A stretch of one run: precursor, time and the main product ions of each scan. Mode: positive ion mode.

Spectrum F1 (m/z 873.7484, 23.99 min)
strong (>30%): 789.6458 268.1161 855.5602 814.3938 593.4727 184.1541 838.6249 595.3171 815.8306
medium (5-30%): 599.5850 594.3403 269.1112 526.2474 535.1667 600.5331 575.6500 688.7277 856.5165 507.3906 635.8601 851.7395 819.8068 827.6925 690.6284 802.8076 705.4604 534.3635 648.8736

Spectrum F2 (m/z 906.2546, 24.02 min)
strong (>30%): 184.0730 355.0692 341.0172 221.0840
medium (5-30%): 281.0507 359.0278 149.0446 429.0880 225.0425 185.0768 299.0608 147.0653 400.9836 266.9987 207.0320 285.0094 415.0360 239.0948
weak (<5%): 124.9996 326.9639 475.0032 344.9762 418.9948 295.1027 489.0554 209.0121 167.0552 324.9857

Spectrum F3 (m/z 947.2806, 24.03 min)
strong (>30%): 816.7151
medium (5-30%): 815.7056 890.8034 817.5825 837.8612 911.5551 765.6831 902.9282
weak (<5%): 919.5521 930.5873 866.8356 931.8655

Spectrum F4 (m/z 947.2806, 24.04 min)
strong (>30%): 815.5809
medium (5-30%): 834.7527 929.7322 816.6313 708.2655 928.7114 911.5474
weak (<5%): 871.6708 886.6500 857.4510 648.4589 887.5938 881.5225 785.6003 888.4213 870.6957 814.6022 875.5612 914.6511 617.2545 809.5831 807.8456 603.2894 673.7604 930.4441 526.3837 633.2294 583.4989

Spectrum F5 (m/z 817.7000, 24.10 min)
strong (>30%): 184.0107
medium (5-30%): 185.0275 799.6022 186.0343

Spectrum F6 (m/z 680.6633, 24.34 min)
strong (>30%): 662.5687 622.5761
medium (5-30%): 644.6049 604.5972 663.6326 422.3965 621.8224 645.6796 330.3051 624.1143
weak (<5%): 383.1007 653.8643 619.7944 507.3610 368.2930 297.2652 575.6624 533.2508 298.3172 632.5631 564.3041 624.7234 620.6382 626.5372 424.3377 411.4338 605.3570 613.3009

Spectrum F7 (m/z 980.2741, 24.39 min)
strong (>30%): 281.0508 341.0172 221.0840 355.0692 149.0446 299.0609 359.0280 415.0359 147.0654
medium (5-30%): 225.0425 207.0321 429.0875 266.9987 285.0092 400.9841 239.0946 326.9651 344.9760 475.0031
weak (<5%): 295.1022 209.0111 167.0555 418.9939 324.9862 489.0581 460.9445 265.0191 223.0612

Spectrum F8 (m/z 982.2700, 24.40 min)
strong (>30%): 281.0506 221.0838 341.0172 355.0686 149.0444 147.0652 225.0425 299.0606 342.0174 359.0270 282.0509 343.0145
medium (5-30%): 207.0318 356.0697 266.9988 357.0670 415.0345 283.0474 239.0945 222.0844 417.0340 285.0092 361.0244 223.0805 300.0621 416.0350 400.9812 360.0262

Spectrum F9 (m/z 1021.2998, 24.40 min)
strong (>30%): 983.9426 936.6113 963.4323 373.8950 961.3511 938.8054 974.7564 683.4986
medium (5-30%): 836.8712 851.8503 879.5882 904.0760 1002.8268 985.5536

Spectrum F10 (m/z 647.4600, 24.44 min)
strong (>30%): 441.2469 591.3918
medium (5-30%): 385.2155 347.1720
weak (<5%): 291.0738 535.3057 479.3151 329.1953 423.1685 189.1279 629.5436

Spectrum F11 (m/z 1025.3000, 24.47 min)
strong (>30%): 909.6184 851.5671 1007.5715 782.9760 465.4385 967.7514 578.3806 908.5485
medium (5-30%): 696.7353 882.6769 1008.8055 987.8328 653.6963 996.5595 681.7134 593.6044 951.6254

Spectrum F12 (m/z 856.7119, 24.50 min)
strong (>30%): 183.9714
medium (5-30%): 796.4744
weak (<5%): 797.5748 592.4048 791.4526 184.8010 838.7051 673.5817

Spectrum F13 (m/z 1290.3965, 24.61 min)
strong (>30%): 1232.8185 1174.2317 1084.7848 567.3561 1196.4803 999.6086
medium (5-30%): 1206.6409 1201.7960 664.5081 1267.3986 1061.9496 1203.9705 707.4384 1232.1390 464.5494 1033.7211 908.2737 879.3832 1261.2914 648.5385 928.5190 1165.1902 1249.4960 505.2100

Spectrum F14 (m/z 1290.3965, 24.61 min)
strong (>30%): 866.6065 1240.9009 1253.8918 1231.5475 1084.9244 1171.8158 1232.9739 1273.0844 1236.8835 1174.3232 1229.0591 1065.7203 1033.5525 1165.8551 1237.7545
medium (5-30%): 1271.8102 702.5325 1246.0642 1037.8033 899.5394 869.2557 661.3796 1205.8561 1200.7484 481.3915 883.6230 1061.8088 1004.4007

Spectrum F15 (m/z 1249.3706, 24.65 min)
strong (>30%): 1201.1003
medium (5-30%): 1217.0277 1200.0624 1128.9390
weak (<5%): 979.2244 1233.0852 1143.0590 1216.3496 978.4894 311.0120 1040.9762 1217.6346 903.9036 1232.4508 831.2199 904.9817 355.0266 1053.9382 1054.9075

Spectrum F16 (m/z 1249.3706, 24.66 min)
strong (>30%): 1200.1868
medium (5-30%): 1199.4940 1216.0381 1127.9204 977.5806
weak (<5%): 1231.5820 978.3263 1232.2412 903.4559 966.0609 1040.0642 1142.1915 311.1296 756.2317 1039.3849 904.3074 805.7190 1163.8888 1197.9751 1138.4630 295.1015 1054.0098 681.0944 594.9662 1186.1385

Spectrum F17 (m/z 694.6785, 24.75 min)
strong (>30%): 676.6370 636.6086 618.5513
medium (5-30%): 311.2690 659.6046 677.3785 309.2809 570.4756 663.4376 658.6714 634.5175 327.1810
weak (<5%): 637.6224 478.4305 325.2697 577.1097 314.2381 309.9586 665.0059 639.4138 273.2377 563.3237 569.2469 469.1915 443.1846 311.9317 554.4684 414.7865

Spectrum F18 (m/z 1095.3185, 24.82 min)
strong (>30%): 1075.9695 1011.5405 1038.8196 1077.7170 1066.7032 815.0829 1060.8645 786.6035 787.4932
medium (5-30%): 980.5686 977.6224 892.8412 465.4111 466.4525 1078.7338 1035.5641 1010.4561 415.1066 951.0145 1047.9835 791.4814 837.8512 790.7936 1046.8708 809.5837 785.5132 1007.8783
weak (<5%): 1076.6501

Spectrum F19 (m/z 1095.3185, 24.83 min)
strong (>30%): 1077.5732 1035.6637 750.4918 787.5454 465.4940 912.6795 428.1853 1036.7059 1076.8235
medium (5-30%): 979.3016 977.6646 615.6225 879.4910 402.2937 873.6120 1037.9325 431.7997 738.5524 1074.8751 987.7664 975.2775 709.7647 759.7341 1027.9711 580.3351 744.4584 806.6161 814.6093

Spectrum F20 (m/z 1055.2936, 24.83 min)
strong (>30%): 221.0841 281.0508 355.0693 341.0172 149.0446 299.0612 225.0426 147.0655 356.0699 357.0671
medium (5-30%): 207.0321 282.0514 342.0179 285.0093 359.0281 415.0362 343.0153 266.9985 283.0479 222.0844 239.0949 417.0340 400.9837 326.9645 416.0371 300.0620 223.0802 360.0285

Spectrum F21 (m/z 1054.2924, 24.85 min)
strong (>30%): 281.0508 355.0690 221.0840 341.0170 149.0445 356.0699 299.0610 225.0423 282.0512 147.0653 342.0177 415.0356
medium (5-30%): 207.0324 266.9985 285.0090 359.0275 222.0843 239.0947 416.0362 400.9832 300.0620 326.9644 360.0283 286.0077 401.9868 226.0437 267.9979 344.9757

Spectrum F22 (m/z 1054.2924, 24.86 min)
strong (>30%): 355.0692 281.0507 221.0840 341.0172 149.0446 299.0611 225.0425 359.0279 415.0359
medium (5-30%): 147.0654 266.9985 207.0321 285.0094 400.9838 239.0948 326.9651 429.0873 344.9755 475.0031
weak (<5%): 295.1028 209.0115 418.9949 324.9864 460.9517 167.0551 265.0193 283.0330 489.0608

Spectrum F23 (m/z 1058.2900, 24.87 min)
strong (>30%): 221.0839 281.0505 149.0445 357.0667 355.0687 283.0476 147.0653 356.0702 341.0162 282.0515 225.0425 343.0142 299.0603 207.0317 223.0802 222.0841
medium (5-30%): 266.9990 342.0173 285.0093 301.0591 417.0343 361.0251 415.0356 239.0948 358.0676 359.0327 268.9937 226.0418

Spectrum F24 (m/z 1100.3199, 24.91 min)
strong (>30%): 1040.7911 1014.7513 1041.7194 831.2867 1082.6803
medium (5-30%): 1074.6576 390.7180 1015.7518 1059.5709 700.5519 665.5569 749.2985 501.3268 944.7037 1042.5457 938.8166 953.8061 1080.3821 985.9603 1039.1427 522.6202 429.3737 762.4608 1063.7295 993.0550 345.2972 1046.6915 930.4949

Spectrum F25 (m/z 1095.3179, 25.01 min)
strong (>30%): 1078.7804 1075.9052 788.0229 837.3744 1077.7653 1060.6312
medium (5-30%): 493.5339 788.7452 786.4943 1074.8911 1036.6893 1077.1328 843.6819 1007.9141 834.4627 893.5200 1038.8743 952.6569 1087.4357 838.0175 714.3481 1080.6536 1051.9449 1000.4485 610.6520 752.7252 1014.7972 1035.7792

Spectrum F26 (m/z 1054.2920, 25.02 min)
strong (>30%): 281.0501 221.0837 355.0687 341.0177 149.0443 299.0612 225.0421 356.0698 147.0652 282.0500 415.0354
medium (5-30%): 359.0270 266.9985 285.0084 342.0179 207.0326 222.0855 400.9846 344.9749 416.0403 239.0948 300.0625 429.0809 360.0287 326.9620 286.0078 519.7401 225.9995

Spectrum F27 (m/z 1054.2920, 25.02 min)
strong (>30%): 355.0692 281.0505 221.0841 341.0172 149.0446 299.0614 415.0355 225.0428 147.0654
medium (5-30%): 359.0279 207.0321 266.9984 285.0091 400.9845 326.9651 239.0951 429.0879 184.0732 344.9734 324.9849 475.0023 418.9945
weak (<5%): 329.8508 394.6978 254.0535 651.6343 148.9560 779.0756

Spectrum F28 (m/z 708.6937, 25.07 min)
strong (>30%): 650.5555 632.5523
medium (5-30%): 690.5137 411.2943 691.4283
weak (<5%): 663.4765 673.5631 648.5532 672.6375 610.6314 649.5138 581.3315 580.4699 654.2719 651.8531 227.1868 264.2390 418.1738 456.4050 582.2623 583.2255 523.3423 387.2995 341.2818 416.3156 338.3937 647.5109

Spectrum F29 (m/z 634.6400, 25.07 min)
strong (>30%): 265.2717 264.2686 266.2780
medium (5-30%): 283.2821 616.6368 282.2790 253.2720 368.3884 252.2685 284.2855 634.6438
weak (<5%): 254.2755 369.3915 615.6251 370.3948 95.0852 121.1010 109.1010 135.1168 97.1008 268.2999 604.6309

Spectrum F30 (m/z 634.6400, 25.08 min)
strong (>30%): 615.5782 616.5336 264.2842 265.2482
medium (5-30%): 266.2421 603.6289 282.2403 283.2524 604.6038 369.3532 368.3669
weak (<5%): 284.2401 252.2478 253.2607 370.3535

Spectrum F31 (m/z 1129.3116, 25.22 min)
strong (>30%): 221.0840 281.0508 341.0174 355.0694 149.0446 225.0424 299.0611 147.0653 359.0279 207.0320
medium (5-30%): 266.9988 356.0696 282.0515 285.0096 357.0666 342.0177 343.0154 415.0362 239.0949 222.0838 283.0485 400.9832 429.0887 300.0607 326.9642 360.0285 223.0807 417.0360

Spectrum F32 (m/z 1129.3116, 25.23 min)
strong (>30%): 221.0839 281.0506 341.0171 355.0690 149.0445 225.0425 359.0274 299.0610 342.0178 356.0698 147.0653 207.0320 266.9982
medium (5-30%): 285.0093 282.0512 222.0848 400.9835 239.0946 415.0358 429.0874 360.0270 416.0380 300.0619 326.9652 344.9756 286.0090 430.0889 267.9984

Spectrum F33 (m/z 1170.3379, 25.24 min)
strong (>30%): 1153.0769 707.3098 1119.4402 820.9271 837.7404 1111.2087 809.4560
medium (5-30%): 1153.7172

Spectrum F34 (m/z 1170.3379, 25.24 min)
strong (>30%): 1152.8400 1151.7977
medium (5-30%): 1135.8674 509.4652 1149.0385 585.5958

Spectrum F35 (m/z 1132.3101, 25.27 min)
strong (>30%): 221.0841 281.0505 149.0444 355.0686 341.0175 343.0149 357.0665 147.0652 342.0176 225.0424 299.0607 356.0706 283.0486 223.0802 207.0319 282.0515
medium (5-30%): 359.0301 222.0843 266.9984 285.0093 239.0938 358.0658 361.0260 402.9841 301.0584 360.0269 417.0341 287.0041

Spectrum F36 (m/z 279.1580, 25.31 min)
strong (>30%): 149.0232

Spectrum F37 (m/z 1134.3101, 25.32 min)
strong (>30%): 431.0842 357.0396 432.0477 356.0585 430.1657 433.0692 355.0164 358.0547 429.0725 359.0098 342.9940 281.0647
medium (5-30%): 344.0433 282.9946 341.0329 281.9918 342.0157 505.0897 266.9916 327.0270 433.9950 506.1111 507.1417 268.9716 1115.8894 504.1698 503.0797 284.0454

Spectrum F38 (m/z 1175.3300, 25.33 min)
strong (>30%): 1157.6990 1117.6854 735.6702 1097.8181 327.9693 840.5139 878.7134 1156.7013
medium (5-30%): 1113.8927 631.3179 923.0519 1114.6765 1042.4818 865.3721 1090.4884 670.2151 515.2435 487.2771 811.7759 1115.9169 945.5549 547.1252 1054.7709 781.6994 1067.9052 842.3835 499.2230

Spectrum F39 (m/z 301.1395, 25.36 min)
strong (>30%): 283.2760 245.2003 158.8362
medium (5-30%): 265.3309 128.9093 149.1786 257.1802 215.1233 190.9760 227.1585 198.9880 208.9749 177.1762 173.1468 243.0166 189.1242 110.9539 95.1058
weak (<5%): 222.9893

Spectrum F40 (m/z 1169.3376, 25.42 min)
strong (>30%): 1152.8129
medium (5-30%): 1151.8079 1112.1882 509.7185 1148.1334 1072.5519 914.5977 1127.8387 969.8748 1034.1212 1113.7192 1119.6370 889.1978 1134.7234 1120.7249 1126.8068 841.6478 1065.6514 1139.4664 1110.8008
weak (<5%): 868.9691 820.5327 486.1769 922.7141 781.4520 1052.6521

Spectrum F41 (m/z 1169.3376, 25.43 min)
strong (>30%): 1150.8829 1111.2107 1151.7891 1108.6704 1109.5884
medium (5-30%): 1113.8217 1126.8048 1111.9631 751.6782 740.3959 606.5084 1053.8715 397.1968 895.6017 1025.3783 1002.0003 747.0836 566.0773 510.3417 1119.6412 938.7717 835.6727 595.3426 1037.0742 1099.7949 1139.0234 544.3090 323.2442

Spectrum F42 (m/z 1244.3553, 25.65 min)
strong (>30%): 1226.9285 1225.8868 1094.9926 1189.9364 1205.6798
medium (5-30%): 1188.8838 957.0756 1183.6923 994.4902 573.5228 432.1994

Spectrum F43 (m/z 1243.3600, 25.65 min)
strong (>30%): 1224.9969 1225.9554 1226.7361
medium (5-30%): 1111.6481 1149.3486 1207.4865 891.4740 1107.5156 717.3697 976.4631
weak (<5%): 962.5584 921.7828

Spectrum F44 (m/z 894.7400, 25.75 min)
strong (>30%): 877.6202
medium (5-30%): 598.4210 599.4213 597.4229 596.4199 876.6298 859.6002 595.4377
weak (<5%): 600.4579 601.4366 613.5118 807.5666 858.7590 767.5756 317.1776 594.4586 593.2972

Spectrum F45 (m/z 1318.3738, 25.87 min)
strong (>30%): 1149.6372 1279.6216 1142.3174 1263.1553 1302.6680 1301.3871 1186.9138 1300.7715 1222.9016 755.3929 1233.7188 1258.2316 1050.7360
medium (5-30%): 983.6353 1049.9133 701.0676 1285.2366 1259.6279

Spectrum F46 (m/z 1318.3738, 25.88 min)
strong (>30%): 1279.0300 727.4485 1081.6272 1235.5596 1300.9521 824.5162 1299.8146 1233.9772 1263.7206 1082.5637
medium (5-30%): 1064.8013 1112.8367 1260.2314 974.5526 1273.8208 1301.6609

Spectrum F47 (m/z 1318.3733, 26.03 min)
strong (>30%): 1301.1239 1268.7017 1260.2039 1288.3854
medium (5-30%): 428.4477 1302.4790 1221.8223 1063.3778 1283.0100 1014.5627 1015.7964 973.7356 1094.7313 1203.9037 1165.3823

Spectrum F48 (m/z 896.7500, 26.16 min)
strong (>30%): 879.7747
medium (5-30%): 599.5154 878.9268 598.5173 600.5179 601.5217 597.5271 861.7664
weak (<5%): 596.5095 860.8771 602.5398 896.7390 603.5453

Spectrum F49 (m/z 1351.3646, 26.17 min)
strong (>30%): 221.0838 281.0500 341.0165 225.0419 149.0445 355.0686 147.0652 299.0607 207.0314 266.9979 285.0086 359.0256
medium (5-30%): 282.0500 342.0170 400.9813 239.0944 356.0674 222.0831 415.0366 326.9649 360.0271 283.0470 300.0605 357.0696 343.0130 265.0196 401.9808 226.0435

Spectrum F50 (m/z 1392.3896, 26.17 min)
strong (>30%): 1375.4558 1343.8053 1376.0880 1305.4697 900.6843
medium (5-30%): 1332.1410 1136.7068 429.2094 1277.7389

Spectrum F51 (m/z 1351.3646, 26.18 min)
strong (>30%): 221.0839 281.0503 341.0170 355.0690 225.0426 149.0445 299.0609 147.0653 207.0316 285.0089 359.0270 266.9977
medium (5-30%): 342.0172 400.9833 415.0363 239.0945 282.0515 356.0701 326.9649 222.0840 344.9754 300.0616 429.0867 209.0115 360.0270 265.0183 401.9836 324.9860

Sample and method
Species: Homo sapiens
MS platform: LTQ Velos ETD
Study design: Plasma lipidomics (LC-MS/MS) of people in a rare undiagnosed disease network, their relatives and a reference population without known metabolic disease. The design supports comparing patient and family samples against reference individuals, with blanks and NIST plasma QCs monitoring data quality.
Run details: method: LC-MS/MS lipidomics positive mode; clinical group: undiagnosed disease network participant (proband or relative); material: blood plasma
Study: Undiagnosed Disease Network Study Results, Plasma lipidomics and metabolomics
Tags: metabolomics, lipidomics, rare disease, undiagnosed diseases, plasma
